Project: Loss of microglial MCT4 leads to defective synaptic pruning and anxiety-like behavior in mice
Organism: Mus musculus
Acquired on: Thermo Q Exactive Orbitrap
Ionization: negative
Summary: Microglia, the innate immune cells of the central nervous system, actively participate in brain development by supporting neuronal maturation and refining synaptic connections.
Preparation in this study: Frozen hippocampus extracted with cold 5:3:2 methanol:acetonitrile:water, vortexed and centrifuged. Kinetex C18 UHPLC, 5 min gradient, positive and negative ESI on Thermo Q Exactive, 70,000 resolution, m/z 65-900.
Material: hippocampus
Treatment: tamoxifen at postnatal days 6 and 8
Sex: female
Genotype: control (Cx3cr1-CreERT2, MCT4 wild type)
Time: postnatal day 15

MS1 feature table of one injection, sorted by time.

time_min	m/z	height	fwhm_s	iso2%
1.96	524.278	1.1e4	10	-
1.96	444.197	9.9e3	13	-
1.96	819.595	9.5e3	10	-
1.96	341.091	7.7e3	11	-
1.96	372.139	7.2e3	9	-
1.96	229.180	7.0e3	2	-
1.96	253.217	6.3e3	15	-
1.96	343.107	6.2e3	8	-
1.96	760.516	5.9e3	6	-
1.96	347.094	5.5e3	10	-
1.96	804.613	5.3e3	5	-
1.96	790.597	5.3e3	5	-
1.96	375.259	5.1e3	4	-
1.96	742.539	5.1e3	12	-
1.96	842.590	5.1e3	6	-
1.96	427.200	4.5e3	7	-
1.96	355.107	4.5e3	9	-
1.96	528.309	4.1e3	6	-
1.96	359.262	3.9e3	7	-
1.96	497.128	3.7e3	5	-
1.96	267.144	3.4e3	4	-
1.96	243.123	3.0e3	3	-
1.97	830.591	1.5e4	9	-
1.97	844.607	1.3e4	8	-
1.97	281.124	1.2e4	14	-
1.97	802.560	9.4e3	11	-
1.97	836.537	8.1e3	8	-
1.97	353.208	6.6e3	5	-
1.97	99.924	3.6e3	8	-
1.97	788.546	7.2e3	5	-
1.97	634.336	5.9e3	3	-
1.97	101.944	4.3e3	2	-
1.97	409.263	3.9e3	6	-
1.98	323.223	6.1e4	5	-
1.98	804.576	2.3e4	9	-
1.98	818.591	2.0e4	10	-
1.98	357.247	7.2e3	9	-
1.98	762.564	5.1e3	7	-
1.99	405.268	6.8e4	2	-
1.99	834.529	5.4e4	7	-
